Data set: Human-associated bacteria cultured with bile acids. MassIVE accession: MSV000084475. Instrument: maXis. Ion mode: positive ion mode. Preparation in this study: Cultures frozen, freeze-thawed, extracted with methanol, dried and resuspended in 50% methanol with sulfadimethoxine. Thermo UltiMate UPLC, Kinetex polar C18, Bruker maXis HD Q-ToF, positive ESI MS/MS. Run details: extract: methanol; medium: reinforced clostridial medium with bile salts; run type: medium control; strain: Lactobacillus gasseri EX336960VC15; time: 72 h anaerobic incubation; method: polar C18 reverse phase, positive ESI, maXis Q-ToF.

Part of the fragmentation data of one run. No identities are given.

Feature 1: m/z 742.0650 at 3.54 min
> 721.7910 (10%)
> 667.0217 (15%)
> 666.6862 (28%)
> 666.3477 (54%)
> 666.0223 (27%)
> 228.1238 (18%)
> 200.1280 (100%)
> 155.1029 (12%)
> 126.0395 (12%)
> 86.0779 (35%)

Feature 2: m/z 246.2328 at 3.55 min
> 246.2335 (100%)
> 228.2208 (19%)
> 221.0003 (3%)
> 202.2062 (3%)
> 185.2005 (3%)
> 167.1319 (3%)
> 154.0621 (3%)
> 149.0035 (3%)
> 106.0664 (15%)
> 88.0580 (17%)

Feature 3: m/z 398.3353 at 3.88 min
> 398.3381 (100%)
> 349.1734 (8%)
> 339.1335 (7%)
> 311.9272 (8%)
> 261.8723 (7%)
> 261.0649 (10%)
> 258.8970 (10%)
> 248.9724 (12%)
> 178.8724 (7%)
> 140.0539 (8%)

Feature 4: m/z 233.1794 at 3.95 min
> 233.1788 (100%)
> 217.1470 (77%)
> 215.1202 (10%)
> 203.1310 (20%)
> 201.1134 (16%)
> 200.0388 (13%)
> 176.9280 (15%)
> 170.9317 (10%)
> 155.0727 (13%)
> 117.0520 (10%)

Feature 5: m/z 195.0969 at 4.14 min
> 165.9761 (7%)
> 136.0313 (9%)
> 135.0289 (100%)
> 134.0694 (6%)
> 117.0229 (5%)
> 109.0824 (6%)
> 107.0332 (23%)
> 100.0603 (7%)
> 98.0424 (11%)
> 85.9267 (5%)

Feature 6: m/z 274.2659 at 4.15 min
> 274.2651 (100%)
> 256.2533 (24%)
> 231.0368 (7%)
> 133.0348 (6%)
> 128.9373 (6%)
> 118.9230 (8%)
> 106.0686 (20%)
> 99.9672 (6%)
> 97.9769 (9%)
> 88.0565 (14%)

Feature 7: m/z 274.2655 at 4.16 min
> 274.2650 (100%)
> 257.2573 (1%)
> 256.2554 (15%)
> 230.2370 (4%)
> 229.0441 (1%)
> 106.0693 (12%)
> 102.0736 (3%)
> 89.0615 (1%)
> 88.0567 (20%)
> 85.0828 (2%)

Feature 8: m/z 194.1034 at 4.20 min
> 194.1050 (11%)
> 176.9463 (7%)
> 141.1250 (7%)
> 139.9964 (8%)
> 136.0327 (7%)
> 135.0287 (100%)
> 121.0331 (11%)
> 112.9702 (8%)
> 107.0324 (81%)
> 91.0348 (7%)

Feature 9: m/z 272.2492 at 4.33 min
> 272.2483 (23%)
> 256.2553 (51%)
> 255.2398 (14%)
> 254.2364 (100%)
> 230.2372 (16%)
> 106.0676 (14%)
> 104.0519 (15%)
> 100.0602 (38%)
> 88.0559 (20%)
> 85.0841 (31%)

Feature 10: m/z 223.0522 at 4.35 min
> 209.9994 (70%)
> 209.0041 (52%)
> 207.0216 (100%)
> 200.9333 (28%)
> 190.9897 (96%)
> 176.9734 (28%)
> 174.9388 (29%)
> 135.0019 (36%)
> 101.9343 (32%)
> 97.9706 (26%)

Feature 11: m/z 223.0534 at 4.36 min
> 209.0034 (56%)
> 208.0277 (22%)
> 207.0188 (100%)
> 198.9223 (22%)
> 190.9889 (97%)
> 178.9961 (26%)
> 158.9156 (21%)
> 138.9784 (25%)
> 134.8828 (24%)
> 132.9940 (23%)

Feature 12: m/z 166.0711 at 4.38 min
> 120.0643 (19%)
> 115.9123 (9%)
> 108.0628 (11%)
> 103.0342 (14%)
> 102.9509 (9%)
> 97.9744 (6%)
> 95.0338 (7%)
> 84.9397 (100%)
> 81.0380 (10%)

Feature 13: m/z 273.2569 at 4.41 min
> 256.2507 (100%)
> 254.2407 (49%)
> 230.2450 (33%)
> 221.0259 (30%)
> 158.9122 (28%)
> 156.8767 (37%)
> 106.0700 (54%)
> 100.0600 (56%)
> 88.0576 (90%)
> 86.0410 (47%)

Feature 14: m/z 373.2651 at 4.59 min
> 356.2573 (26%)
> 355.2612 (100%)
> 254.1896 (23%)
> 241.1965 (15%)
> 227.1716 (19%)
> 213.1524 (16%)
> 199.1334 (48%)
> 159.1042 (18%)
> 93.0521 (20%)
> 81.0490 (22%)

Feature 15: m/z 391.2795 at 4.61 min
> 356.2567 (23%)
> 355.2576 (100%)
> 337.2498 (22%)
> 261.1768 (17%)
> 159.1054 (15%)
> 157.0876 (18%)
> 133.0853 (25%)
> 109.0836 (16%)
> 107.0687 (16%)
> 105.0518 (15%)

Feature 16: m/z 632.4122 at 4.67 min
> 483.2605 (5%)
> 466.2518 (8%)
> 465.2491 (25%)
> 447.2388 (15%)
> 432.2751 (4%)
> 431.2713 (20%)
> 374.2684 (8%)
> 373.2686 (25%)
> 356.2619 (27%)
> 355.2570 (100%)

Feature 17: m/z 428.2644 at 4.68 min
> 411.2139 (5%)
> 373.2697 (5%)
> 357.2628 (4%)
> 356.2600 (28%)
> 355.2573 (100%)
> 247.1601 (4%)
> 245.1437 (4%)
> 215.1687 (3%)
> 213.1501 (3%)
> 161.1200 (3%)

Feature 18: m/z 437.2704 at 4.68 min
> 434.2854 (40%)
> 427.1961 (12%)
> 427.1788 (10%)
> 425.1922 (10%)
> 409.1758 (53%)
> 408.1709 (9%)
> 407.1664 (12%)
> 405.1486 (9%)
> 355.2582 (100%)
> 135.1005 (11%)

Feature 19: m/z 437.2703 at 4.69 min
> 434.2816 (43%)
> 427.1754 (17%)
> 409.1703 (15%)
> 408.1805 (13%)
> 394.1620 (12%)
> 356.2643 (43%)
> 355.2561 (100%)
> 337.2483 (14%)
> 255.2046 (20%)
> 147.1076 (17%)

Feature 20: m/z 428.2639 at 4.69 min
> 411.2169 (4%)
> 393.2042 (3%)
> 373.2679 (5%)
> 357.2631 (3%)
> 356.2609 (24%)
> 355.2576 (100%)
> 337.2438 (4%)
> 245.1419 (6%)
> 213.1538 (5%)
> 147.1032 (5%)

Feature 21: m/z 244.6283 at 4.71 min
> 233.1188 (37%)
> 224.1140 (100%)
> 215.1096 (38%)
> 206.1024 (42%)
> 197.0972 (23%)
> 196.0809 (19%)
> 170.0645 (38%)
> 169.0564 (13%)
> 107.0674 (19%)
> 81.0502 (23%)

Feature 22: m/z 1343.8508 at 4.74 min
> 842.5756 (5%)
> 841.5729 (18%)
> 840.5705 (55%)
> 839.5679 (100%)
> 449.2818 (3%)
> 432.2771 (10%)
> 431.2738 (47%)

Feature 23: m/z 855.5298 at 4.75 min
> 855.5358 (96%)
> 483.2537 (11%)
> 466.2530 (18%)
> 465.2502 (100%)
> 453.2551 (22%)
> 448.2389 (8%)
> 447.2407 (33%)
> 432.2756 (16%)
> 431.2728 (24%)
> 356.2585 (7%)

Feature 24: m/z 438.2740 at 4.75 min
> 425.1783 (13%)
> 411.2218 (14%)
> 409.1736 (36%)
> 355.2580 (100%)
> 227.0836 (12%)
> 215.1331 (11%)
> 211.1333 (16%)
> 151.0605 (11%)
> 85.0489 (11%)
> 81.0527 (20%)

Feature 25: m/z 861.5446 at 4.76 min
> 861.5509 (15%)
> 857.5362 (7%)
> 471.2651 (9%)
> 467.2589 (9%)
> 454.2600 (31%)
> 453.2547 (100%)
> 449.2397 (8%)
> 431.2716 (19%)
> 356.2594 (7%)
> 355.2566 (14%)

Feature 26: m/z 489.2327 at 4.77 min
> 483.2603 (29%)
> 465.2472 (87%)
> 456.2349 (23%)
> 448.2464 (24%)
> 447.2417 (34%)
> 433.2342 (21%)
> 431.2714 (100%)
> 429.2304 (41%)
> 355.2655 (18%)
> 80.9292 (35%)

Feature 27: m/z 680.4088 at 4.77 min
> 465.2507 (27%)
> 448.2457 (10%)
> 447.2337 (19%)
> 430.2353 (8%)
> 421.2673 (8%)
> 373.2656 (16%)
> 356.2575 (42%)
> 355.2591 (100%)
> 227.1752 (8%)
> 210.2020 (15%)

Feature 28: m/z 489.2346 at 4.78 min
> 483.2594 (21%)
> 465.2523 (60%)
> 454.2582 (17%)
> 453.2487 (28%)
> 447.2406 (100%)
> 433.2395 (29%)
> 431.2660 (60%)
> 429.2284 (30%)
> 411.2104 (18%)
> 80.9285 (23%)

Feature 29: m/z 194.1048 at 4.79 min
> 194.1046 (15%)
> 140.9343 (7%)
> 136.0315 (6%)
> 135.0292 (100%)
> 134.0044 (7%)
> 131.0469 (6%)
> 107.0311 (53%)
> 96.9187 (9%)
> 85.9264 (6%)
> 82.9104 (7%)

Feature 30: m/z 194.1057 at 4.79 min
> 194.1070 (21%)
> 176.9575 (6%)
> 146.0365 (9%)
> 135.0284 (100%)
> 122.0625 (7%)
> 118.9853 (8%)
> 107.0324 (79%)
> 105.0513 (8%)
> 95.1039 (8%)
> 84.9368 (7%)

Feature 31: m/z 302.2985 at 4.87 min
> 302.2977 (100%)
> 284.2832 (15%)
> 227.1237 (5%)
> 204.9154 (5%)
> 198.0780 (6%)
> 196.9037 (5%)
> 166.9221 (5%)
> 106.0697 (5%)
> 102.0775 (7%)
> 88.0584 (6%)

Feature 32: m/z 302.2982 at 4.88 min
> 302.2986 (100%)
> 284.2908 (18%)
> 261.0789 (5%)
> 246.0345 (4%)
> 213.0374 (4%)
> 188.9435 (6%)
> 169.0833 (4%)
> 106.0691 (8%)
> 94.0083 (4%)
> 88.0565 (6%)

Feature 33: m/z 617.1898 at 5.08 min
> 558.0179 (42%)
> 557.1625 (76%)
> 540.0079 (100%)
> 477.9861 (61%)
> 475.9992 (44%)
> 395.9747 (32%)
> 349.9631 (32%)
> 311.9514 (39%)
> 288.9146 (35%)
> 128.9381 (30%)

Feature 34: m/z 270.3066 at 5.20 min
> 270.3069 (100%)
> 254.2430 (4%)
> 186.2092 (29%)
> 185.9730 (4%)
> 184.1921 (5%)
> 134.0045 (3%)
> 103.1119 (4%)
> 101.9743 (4%)
> 95.0684 (4%)
> 83.0031 (4%)

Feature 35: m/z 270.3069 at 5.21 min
> 270.3071 (100%)
> 268.2503 (1%)
> 250.0307 (1%)
> 228.0991 (1%)
> 187.2141 (4%)
> 186.2095 (34%)
> 184.1971 (4%)
> 158.9668 (1%)
> 102.1100 (5%)
> 85.0817 (2%)

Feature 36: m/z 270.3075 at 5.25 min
> 270.3077 (100%)
> 187.2111 (4%)
> 186.2102 (19%)
> 184.1904 (2%)
> 179.9577 (1%)
> 118.9040 (1%)
> 109.0863 (1%)
> 107.0691 (1%)
> 85.0828 (4%)
> 82.0573 (1%)

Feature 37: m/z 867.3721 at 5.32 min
> 766.5795 (8%)
> 615.3265 (7%)
> 494.7729 (9%)
> 456.1601 (10%)
> 455.1654 (30%)
> 454.1704 (63%)
> 453.1687 (100%)
> 437.1804 (7%)
> 346.8843 (7%)
> 120.0691 (8%)

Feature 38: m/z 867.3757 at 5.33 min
> 766.4365 (5%)
> 455.1664 (14%)
> 454.1647 (27%)
> 453.1646 (100%)
> 438.1969 (6%)
> 437.2022 (7%)
> 334.9387 (5%)
> 226.9459 (5%)
> 194.9245 (5%)
> 86.0413 (6%)

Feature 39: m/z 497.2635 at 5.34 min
> 438.1913 (24%)
> 437.1893 (100%)
> 259.0551 (17%)
> 226.9398 (14%)
> 210.9199 (17%)
> 203.0093 (19%)
> 185.0043 (18%)
> 158.9521 (27%)
> 124.9773 (17%)
> 83.0412 (18%)

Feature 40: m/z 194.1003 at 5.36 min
> 166.1342 (9%)
> 163.0458 (9%)
> 144.0483 (8%)
> 135.0274 (100%)
> 132.9995 (8%)
> 116.9815 (8%)
> 107.0311 (57%)
> 105.0521 (9%)
> 93.0267 (10%)
> 77.0178 (9%)

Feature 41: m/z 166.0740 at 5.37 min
> 124.0719 (11%)
> 120.0632 (20%)
> 107.0426 (8%)
> 103.0387 (14%)
> 102.9484 (7%)
> 95.0304 (8%)
> 95.0014 (11%)
> 88.9354 (7%)
> 84.9404 (100%)
> 81.9959 (7%)

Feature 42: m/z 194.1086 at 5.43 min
> 194.1067 (16%)
> 165.0888 (5%)
> 136.0312 (7%)
> 135.0283 (65%)
> 109.0414 (8%)
> 108.0336 (10%)
> 107.0329 (100%)
> 95.0290 (6%)
> 84.9401 (13%)
> 77.0202 (6%)

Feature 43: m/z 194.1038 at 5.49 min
> 189.0327 (4%)
> 170.0106 (4%)
> 167.0397 (5%)
> 135.0279 (100%)
> 123.9898 (5%)
> 108.0365 (11%)
> 107.0324 (61%)
> 97.9738 (6%)
> 88.9491 (4%)
> 84.9422 (6%)

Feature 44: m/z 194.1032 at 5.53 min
> 174.8747 (10%)
> 135.0287 (75%)
> 134.9891 (10%)
> 117.9174 (9%)
> 109.9464 (9%)
> 109.0231 (9%)
> 107.0322 (100%)
> 101.9316 (10%)
> 82.9159 (16%)
> 81.0481 (10%)

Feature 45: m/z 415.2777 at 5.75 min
> 415.2766 (100%)
> 413.2312 (3%)
> 395.2201 (3%)
> 358.2760 (4%)
> 357.2717 (18%)
> 221.1433 (2%)
> 175.1387 (2%)
> 161.1190 (2%)
> 119.0686 (2%)
> 95.0686 (3%)

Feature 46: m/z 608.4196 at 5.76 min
> 608.4192 (5%)
> 467.2665 (13%)
> 450.2561 (5%)
> 449.2538 (25%)
> 431.2440 (17%)
> 412.2721 (5%)
> 403.2624 (5%)
> 359.2793 (6%)
> 358.2769 (29%)
> 357.2736 (100%)

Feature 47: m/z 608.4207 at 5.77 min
> 467.2675 (15%)
> 450.2588 (10%)
> 449.2525 (30%)
> 432.2444 (6%)
> 431.2432 (16%)
> 403.7672 (5%)
> 394.2635 (5%)
> 359.2775 (7%)
> 358.2768 (27%)
> 357.2726 (100%)

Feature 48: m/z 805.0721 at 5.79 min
> 608.4189 (3%)
> 434.2912 (3%)
> 433.2884 (18%)
> 417.2837 (3%)
> 416.2810 (22%)
> 415.2775 (100%)
> 357.2739 (3%)

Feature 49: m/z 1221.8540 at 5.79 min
> 831.5673 (13%)
> 830.5629 (49%)
> 829.5588 (100%)
> 826.5469 (5%)
> 825.5449 (11%)
> 824.5482 (16%)
> 823.5472 (4%)
> 455.2706 (2%)
> 438.2648 (15%)
> 437.2600 (42%)

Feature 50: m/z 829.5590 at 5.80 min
> 627.3941 (2%)
> 439.2685 (6%)
> 438.2619 (22%)
> 438.1916 (4%)
> 437.2599 (100%)
> 437.1864 (30%)
> 416.2792 (2%)
> 415.2780 (8%)

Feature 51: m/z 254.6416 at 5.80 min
> 234.1268 (100%)
> 225.1211 (83%)
> 216.1144 (60%)
> 198.0981 (64%)
> 190.0810 (33%)
> 184.0797 (75%)
> 170.0639 (41%)
> 143.0393 (36%)
> 109.0840 (73%)
> 95.0676 (41%)

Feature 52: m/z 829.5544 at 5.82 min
> 829.5640 (4%)
> 825.5439 (3%)
> 455.2664 (3%)
> 439.2661 (4%)
> 438.2626 (25%)
> 438.1896 (9%)
> 437.2596 (100%)
> 437.1874 (27%)
> 415.2746 (10%)
> 357.2808 (3%)

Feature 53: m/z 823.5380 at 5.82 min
> 823.5455 (100%)
> 627.8778 (15%)
> 627.3885 (28%)
> 467.2643 (45%)
> 450.2593 (18%)
> 449.2530 (46%)
> 437.2601 (72%)
> 437.1961 (22%)
> 431.2467 (55%)
> 415.2765 (38%)

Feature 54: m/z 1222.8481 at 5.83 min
> 832.5634 (3%)
> 831.5591 (12%)
> 830.5616 (46%)
> 829.5583 (100%)
> 827.5430 (5%)
> 826.5518 (3%)
> 825.5534 (5%)
> 824.5406 (3%)
> 438.2637 (14%)
> 437.2601 (52%)

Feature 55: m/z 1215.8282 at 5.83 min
> 830.5622 (12%)
> 829.5554 (38%)
> 827.5375 (2%)
> 826.5620 (2%)
> 825.5507 (11%)
> 824.5471 (51%)
> 823.5415 (100%)
> 438.2619 (2%)
> 437.2605 (23%)
> 431.2567 (3%)

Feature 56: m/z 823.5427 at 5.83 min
> 823.5454 (100%)
> 628.3859 (11%)
> 627.8880 (14%)
> 627.3914 (15%)
> 467.2584 (12%)
> 449.2534 (10%)
> 437.2562 (24%)
> 437.1883 (26%)
> 431.2503 (30%)
> 415.2764 (14%)

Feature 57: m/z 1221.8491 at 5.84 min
> 832.5634 (4%)
> 831.5676 (18%)
> 830.5618 (52%)
> 829.5604 (100%)
> 825.5488 (17%)
> 824.5491 (13%)
> 823.5349 (4%)
> 439.2666 (3%)
> 438.2636 (16%)
> 437.2601 (71%)

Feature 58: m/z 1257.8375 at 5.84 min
> 868.5355 (2%)
> 867.5291 (4%)
> 866.5408 (2%)
> 865.5312 (5%)
> 830.5590 (3%)
> 829.5657 (6%)
> 476.2363 (10%)
> 475.2332 (27%)
> 474.2405 (28%)
> 473.2369 (100%)

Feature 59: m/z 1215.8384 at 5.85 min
> 830.5718 (9%)
> 829.5594 (42%)
> 827.5439 (3%)
> 826.5448 (4%)
> 825.5493 (12%)
> 824.5438 (56%)
> 823.5427 (100%)
> 438.2622 (4%)
> 437.2637 (19%)
> 431.2495 (4%)

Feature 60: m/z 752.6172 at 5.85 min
> 704.8691 (10%)
> 482.2672 (15%)
> 448.7255 (10%)
> 433.2892 (39%)
> 416.2773 (26%)
> 415.2767 (100%)
> 364.1798 (9%)
> 360.3144 (78%)
> 359.7880 (9%)
> 291.1547 (11%)

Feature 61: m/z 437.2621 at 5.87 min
> 437.2618 (100%)
> 357.2663 (32%)
> 321.2506 (15%)
> 247.1748 (16%)
> 235.1284 (15%)
> 215.1622 (20%)
> 189.1495 (23%)
> 167.0880 (12%)
> 128.9424 (12%)
> 121.0868 (18%)

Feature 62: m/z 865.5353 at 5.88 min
> 477.2724 (10%)
> 475.2383 (33%)
> 474.2420 (44%)
> 473.2364 (100%)
> 471.9249 (12%)
> 437.2623 (31%)
> 291.1136 (12%)
> 193.0874 (11%)
> 82.9266 (18%)
> 80.9287 (10%)

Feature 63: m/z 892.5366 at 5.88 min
> 852.5459 (20%)
> 851.5435 (65%)
> 846.5244 (45%)
> 845.5262 (50%)
> 505.2512 (14%)
> 500.2645 (45%)
> 496.2381 (22%)
> 438.2688 (18%)
> 437.2628 (100%)
> 415.2768 (23%)

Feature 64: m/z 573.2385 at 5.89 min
> 533.2199 (10%)
> 505.2466 (13%)
> 453.2476 (9%)
> 450.2511 (9%)
> 449.2727 (10%)
> 438.2676 (40%)
> 437.2593 (100%)
> 419.2432 (8%)
> 177.0423 (9%)
> 158.9496 (8%)

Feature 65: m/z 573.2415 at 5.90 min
> 505.2412 (8%)
> 490.2166 (8%)
> 473.1157 (9%)
> 438.2572 (23%)
> 438.1964 (9%)
> 437.2590 (100%)
> 437.1983 (11%)
> 198.0673 (8%)
> 186.1109 (7%)
> 181.0697 (8%)

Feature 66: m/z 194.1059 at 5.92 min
> 194.1095 (8%)
> 165.0133 (5%)
> 151.0250 (7%)
> 150.8949 (6%)
> 141.9515 (7%)
> 136.0377 (10%)
> 135.0282 (99%)
> 108.0359 (23%)
> 107.0314 (100%)
> 93.0516 (9%)

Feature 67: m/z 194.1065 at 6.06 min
> 194.1038 (18%)
> 139.0968 (15%)
> 137.0473 (12%)
> 135.0792 (17%)
> 135.0294 (100%)
> 121.0350 (8%)
> 107.0312 (59%)
> 98.0433 (14%)
> 93.0459 (10%)
> 77.0189 (12%)

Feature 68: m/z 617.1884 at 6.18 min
> 615.1671 (48%)
> 614.1877 (79%)
> 557.1652 (100%)
> 539.9977 (80%)
> 415.9684 (42%)
> 413.9751 (57%)
> 367.1932 (40%)
> 289.9424 (61%)
> 207.9715 (52%)
> 128.9364 (60%)

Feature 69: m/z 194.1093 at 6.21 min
> 194.1076 (6%)
> 149.0909 (7%)
> 140.9370 (7%)
> 136.0308 (17%)
> 135.0296 (100%)
> 107.0308 (49%)

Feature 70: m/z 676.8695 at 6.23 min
> 675.2976 (14%)
> 612.2707 (11%)
> 442.8757 (12%)
> 438.1952 (10%)
> 405.2572 (12%)
> 404.9054 (10%)
> 381.1770 (13%)
> 336.9196 (27%)
> 200.9405 (100%)
> 120.0636 (10%)

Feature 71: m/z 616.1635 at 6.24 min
> 616.1699 (100%)
> 559.1636 (15%)
> 558.1815 (11%)
> 558.1478 (9%)
> 557.1585 (32%)
> 322.8910 (9%)
> 242.9132 (11%)
> 224.9677 (9%)
> 184.8750 (11%)
> 170.9553 (10%)

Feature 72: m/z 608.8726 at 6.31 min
> 470.0158 (10%)
> 336.9220 (12%)
> 270.9793 (9%)
> 250.9307 (7%)
> 243.1497 (9%)
> 227.1171 (9%)
> 218.9044 (11%)
> 200.9389 (100%)
> 158.9516 (22%)
> 90.9589 (16%)

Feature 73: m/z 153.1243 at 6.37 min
> 153.1249 (100%)
> 136.0717 (5%)
> 125.0899 (7%)
> 123.0782 (6%)
> 118.0364 (7%)
> 116.0379 (7%)
> 111.0736 (14%)
> 110.0503 (9%)
> 96.0610 (12%)

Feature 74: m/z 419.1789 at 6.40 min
> 419.1772 (100%)
> 339.2924 (7%)
> 285.1042 (12%)
> 203.0315 (8%)
> 158.9502 (7%)
> 146.9687 (6%)
> 95.0644 (9%)
> 90.9572 (13%)
> 82.0096 (9%)
> 81.0514 (12%)

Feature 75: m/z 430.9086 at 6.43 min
> 413.3229 (7%)
> 312.2904 (7%)
> 311.2891 (13%)
> 294.8748 (7%)
> 235.0823 (10%)
> 226.9378 (7%)
> 204.9167 (8%)
> 183.1144 (10%)
> 158.9506 (18%)
> 90.9585 (100%)

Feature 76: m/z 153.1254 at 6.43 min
> 153.1257 (100%)
> 138.0754 (6%)
> 125.1242 (7%)
> 112.0819 (11%)
> 106.0452 (6%)
> 96.0618 (19%)
> 96.0266 (7%)
> 84.0516 (6%)

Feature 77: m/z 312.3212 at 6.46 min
> 312.3212 (100%)
> 225.0503 (10%)
> 221.1557 (7%)
> 197.0837 (10%)
> 128.0901 (8%)
> 116.9557 (9%)
> 102.0735 (8%)
> 88.0576 (11%)
> 88.0028 (8%)
> 85.0846 (13%)

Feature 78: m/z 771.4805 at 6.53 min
> 771.4896 (22%)
> 664.3950 (7%)
> 438.1979 (20%)
> 437.1916 (100%)
> 362.9197 (23%)
> 290.1032 (7%)
> 264.9717 (6%)
> 254.8974 (7%)
> 226.9463 (34%)
> 158.9479 (24%)

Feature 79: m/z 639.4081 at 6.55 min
> 639.4070 (100%)
> 637.3927 (9%)
> 362.2670 (9%)
> 339.2448 (8%)
> 299.1548 (10%)
> 283.2536 (10%)
> 276.8870 (9%)
> 226.9414 (13%)
> 200.9409 (29%)
> 90.9581 (18%)

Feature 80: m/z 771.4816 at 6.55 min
> 771.4845 (25%)
> 709.8564 (12%)
> 438.1976 (39%)
> 437.1847 (100%)
> 362.9171 (26%)
> 302.8918 (15%)
> 228.9376 (11%)
> 226.9423 (91%)
> 158.9506 (39%)
> 90.9581 (43%)

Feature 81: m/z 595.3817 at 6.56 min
> 595.3802 (100%)
> 560.4034 (10%)
> 526.2920 (13%)
> 320.8625 (10%)
> 287.1451 (9%)
> 283.2593 (16%)
> 252.8650 (16%)
> 227.9448 (8%)
> 227.1073 (9%)
> 200.9383 (13%)

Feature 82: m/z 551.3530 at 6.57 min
> 551.3515 (100%)
> 465.2513 (13%)
> 464.2596 (10%)
> 299.3468 (12%)
> 285.2832 (10%)
> 281.1352 (12%)
> 259.1058 (11%)
> 214.0307 (10%)
> 209.0703 (9%)
> 119.0373 (10%)

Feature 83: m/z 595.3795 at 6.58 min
> 595.3846 (100%)
> 592.4116 (15%)
> 264.9170 (16%)
> 253.8672 (30%)
> 252.8695 (25%)
> 200.9415 (28%)
> 185.8814 (14%)
> 184.8693 (14%)
> 178.1079 (13%)
> 120.9696 (13%)

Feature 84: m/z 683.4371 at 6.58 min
> 683.4392 (100%)
> 681.3170 (8%)
> 458.8440 (7%)
> 349.1719 (10%)
> 345.2272 (13%)
> 295.0142 (8%)
> 294.1244 (8%)
> 223.0878 (10%)
> 216.9288 (13%)
> 200.9990 (9%)

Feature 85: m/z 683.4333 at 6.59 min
> 683.4355 (100%)
> 680.4740 (12%)
> 539.4193 (10%)
> 337.9185 (9%)
> 263.8746 (12%)
> 226.9401 (13%)
> 216.9068 (11%)
> 184.8783 (17%)
> 122.9366 (9%)
> 86.0829 (12%)

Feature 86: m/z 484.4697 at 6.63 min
> 484.4652 (58%)
> 437.2543 (12%)
> 284.2574 (29%)
> 283.2539 (100%)
> 256.2567 (21%)
> 255.2256 (14%)
> 246.2351 (11%)
> 228.2215 (93%)
> 164.9214 (9%)
> 88.0568 (10%)

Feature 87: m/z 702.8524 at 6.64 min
> 369.1498 (10%)
> 362.9360 (11%)
> 362.9240 (9%)
> 361.3179 (14%)
> 296.8644 (10%)
> 294.9274 (10%)
> 227.9401 (10%)
> 226.9413 (100%)
> 158.9457 (18%)
> 90.9584 (15%)

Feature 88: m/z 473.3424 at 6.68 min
> 473.3434 (100%)
> 412.2440 (7%)
> 335.2897 (5%)
> 289.0757 (7%)
> 226.9461 (13%)
> 201.9468 (7%)
> 200.9434 (69%)
> 158.9480 (9%)
> 149.0859 (6%)
> 111.0607 (7%)

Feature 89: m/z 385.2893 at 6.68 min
> 385.2877 (100%)
> 248.9713 (8%)
> 212.1407 (5%)
> 207.0141 (5%)
> 190.9922 (5%)
> 184.8754 (7%)
> 156.9359 (6%)
> 139.0981 (6%)

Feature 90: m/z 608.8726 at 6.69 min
> 606.4149 (13%)
> 605.4222 (15%)
> 567.2587 (6%)
> 560.7586 (8%)
> 404.9064 (7%)
> 226.9446 (11%)
> 200.9403 (100%)
> 184.8816 (7%)
> 172.9392 (6%)
> 158.9514 (14%)

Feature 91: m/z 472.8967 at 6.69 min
> 471.3161 (11%)
> 360.8429 (7%)
> 331.1517 (8%)
> 283.1865 (6%)
> 279.0899 (9%)
> 242.9343 (8%)
> 213.0443 (10%)
> 200.9415 (100%)
> 156.0656 (11%)
> 142.9246 (7%)

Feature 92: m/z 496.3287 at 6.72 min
> 496.3313 (28%)
> 451.3732 (8%)
> 435.2343 (8%)
> 359.2587 (8%)
> 290.0757 (6%)
> 287.2259 (8%)
> 226.9418 (100%)
> 158.9510 (74%)
> 90.9580 (61%)
> 83.0407 (9%)

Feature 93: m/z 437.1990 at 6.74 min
> 437.1936 (100%)
> 316.1448 (8%)
> 303.1176 (9%)
> 252.8633 (20%)
> 230.2318 (11%)
> 184.8792 (29%)
> 164.9191 (11%)
> 151.0807 (12%)
> 140.9500 (10%)
> 81.0530 (8%)

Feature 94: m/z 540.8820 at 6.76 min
> 336.9164 (9%)
> 311.2844 (32%)
> 284.2907 (9%)
> 256.2542 (27%)
> 226.8653 (15%)
> 200.9407 (100%)
> 158.9515 (7%)
> 90.9577 (10%)
> 88.0582 (7%)
> 83.0409 (7%)

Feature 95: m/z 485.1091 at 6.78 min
> 485.1069 (100%)
> 438.2605 (22%)
> 419.3339 (30%)
> 357.1338 (22%)
> 311.2867 (60%)
> 303.0698 (23%)
> 283.2590 (30%)
> 260.1258 (27%)
> 200.9441 (25%)
> 90.9584 (36%)

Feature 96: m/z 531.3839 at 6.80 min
> 531.3831 (100%)
> 529.3624 (9%)
> 348.9390 (7%)
> 307.1535 (7%)
> 284.2592 (10%)
> 283.2490 (17%)
> 256.2529 (7%)
> 159.9506 (8%)
> 158.9482 (13%)
> 90.9593 (10%)

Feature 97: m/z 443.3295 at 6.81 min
> 443.3350 (100%)
> 441.3233 (8%)
> 441.2937 (10%)
> 312.0976 (9%)
> 295.1276 (6%)
> 288.1451 (6%)
> 225.0338 (5%)
> 176.0553 (5%)
> 123.0249 (5%)
> 90.9515 (5%)

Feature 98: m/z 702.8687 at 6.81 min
> 678.1703 (7%)
> 399.2037 (4%)
> 362.9241 (11%)
> 362.8455 (10%)
> 227.9399 (6%)
> 226.9412 (100%)
> 200.9406 (11%)
> 177.0643 (5%)
> 158.9507 (21%)
> 90.9588 (18%)

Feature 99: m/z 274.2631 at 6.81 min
> 256.2548 (100%)
> 255.1239 (34%)
> 254.2377 (48%)
> 230.2361 (33%)
> 217.0614 (32%)
> 150.0873 (50%)
> 148.0740 (42%)
> 124.0722 (46%)
> 98.0800 (35%)
> 88.0575 (98%)

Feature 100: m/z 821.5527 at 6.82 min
> 821.5472 (100%)
> 802.8149 (11%)
> 487.3422 (12%)
> 345.2220 (10%)
> 332.9845 (11%)
> 318.8726 (10%)
> 242.9321 (12%)
> 226.9426 (31%)
> 200.9418 (20%)
> 184.0587 (11%)

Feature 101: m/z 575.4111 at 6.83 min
> 575.4084 (100%)
> 573.5038 (8%)
> 573.4229 (9%)
> 546.2746 (10%)
> 438.1934 (8%)
> 405.2851 (8%)
> 367.1604 (8%)
> 357.1409 (9%)
> 300.9982 (9%)
> 295.0323 (11%)

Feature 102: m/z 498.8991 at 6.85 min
> 496.5101 (13%)
> 311.2867 (13%)
> 258.2677 (15%)
> 240.2614 (32%)
> 231.2394 (19%)
> 226.9400 (71%)
> 212.2294 (25%)
> 184.8768 (26%)
> 158.9486 (100%)
> 90.9587 (55%)

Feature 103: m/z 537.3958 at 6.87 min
> 537.3975 (10%)
> 312.2869 (15%)
> 311.2878 (75%)
> 284.2864 (62%)
> 283.2557 (37%)
> 282.2690 (10%)
> 257.2523 (11%)
> 256.2545 (100%)
> 200.9384 (47%)
> 88.0568 (13%)

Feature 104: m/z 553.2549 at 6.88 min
> 553.2538 (100%)
> 551.6306 (8%)
> 551.3637 (2%)
> 550.6249 (28%)
> 419.1772 (8%)
> 367.2358 (2%)
> 356.1273 (2%)
> 353.2619 (3%)
> 196.0986 (2%)
> 100.0962 (2%)

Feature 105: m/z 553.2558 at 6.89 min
> 553.2561 (100%)
> 551.6357 (8%)
> 550.6266 (19%)
> 419.1805 (10%)
> 298.3455 (2%)
> 172.9438 (2%)
> 151.0221 (2%)
> 128.9331 (3%)
> 111.0989 (2%)
> 90.9584 (4%)

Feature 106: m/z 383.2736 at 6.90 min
> 383.2744 (100%)
> 347.2238 (8%)
> 239.0736 (9%)
> 226.1844 (7%)
> 198.1057 (9%)
> 185.8755 (8%)
> 184.8761 (16%)
> 170.1068 (9%)
> 95.0204 (9%)
> 85.0808 (9%)

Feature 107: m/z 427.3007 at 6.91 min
> 427.2988 (87%)
> 425.2818 (13%)
> 357.1479 (13%)
> 315.1186 (18%)
> 286.8714 (11%)
> 229.8428 (11%)
> 226.9380 (43%)
> 158.9490 (79%)
> 150.0776 (11%)
> 90.9570 (100%)

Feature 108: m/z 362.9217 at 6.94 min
> 361.3176 (3%)
> 346.1555 (3%)
> 325.3716 (3%)
> 237.0996 (4%)
> 226.9401 (22%)
> 184.8720 (2%)
> 158.9497 (20%)
> 105.0525 (2%)
> 95.0685 (2%)
> 90.9576 (100%)

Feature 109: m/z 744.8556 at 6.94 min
> 742.9830 (9%)
> 404.8371 (9%)
> 336.9197 (60%)
> 336.8446 (7%)
> 264.9173 (6%)
> 226.9416 (11%)
> 200.9402 (100%)
> 158.9485 (13%)
> 128.9387 (8%)
> 83.0420 (6%)

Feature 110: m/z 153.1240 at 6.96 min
> 153.1248 (100%)
> 137.0753 (2%)
> 125.0884 (4%)
> 123.0805 (2%)
> 122.0548 (2%)
> 112.0445 (2%)
> 109.0891 (4%)
> 107.0723 (3%)
> 98.0643 (11%)
> 96.0639 (8%)

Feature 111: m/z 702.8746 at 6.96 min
> 699.5766 (3%)
> 501.2555 (4%)
> 430.8999 (5%)
> 362.9218 (11%)
> 252.8643 (4%)
> 236.1000 (3%)
> 226.9416 (100%)
> 158.9508 (24%)
> 91.9596 (3%)
> 90.9569 (13%)

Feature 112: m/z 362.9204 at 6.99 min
> 361.2443 (2%)
> 360.1830 (2%)
> 345.1705 (3%)
> 240.0906 (2%)
> 226.9438 (24%)
> 182.8778 (6%)
> 158.9509 (36%)
> 93.0503 (2%)
> 90.9577 (100%)
> 83.0420 (2%)

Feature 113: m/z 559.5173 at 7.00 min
> 559.5167 (100%)
> 520.5387 (6%)
> 357.1417 (14%)
> 311.2895 (17%)
> 288.9939 (7%)
> 283.2578 (8%)
> 226.9389 (14%)
> 216.9133 (10%)
> 184.8769 (9%)
> 158.9464 (10%)

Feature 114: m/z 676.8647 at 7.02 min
> 614.9247 (3%)
> 336.9186 (32%)
> 335.1439 (3%)
> 320.8659 (4%)
> 226.9403 (13%)
> 202.9438 (4%)
> 200.9409 (100%)
> 158.9507 (8%)
> 142.1057 (3%)
> 90.9590 (6%)

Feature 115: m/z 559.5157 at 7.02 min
> 559.5135 (100%)
> 419.4591 (5%)
> 357.1445 (5%)
> 311.2932 (11%)
> 283.2470 (4%)
> 238.9181 (5%)
> 226.9422 (9%)
> 216.9107 (5%)
> 90.9573 (12%)
> 80.9282 (4%)
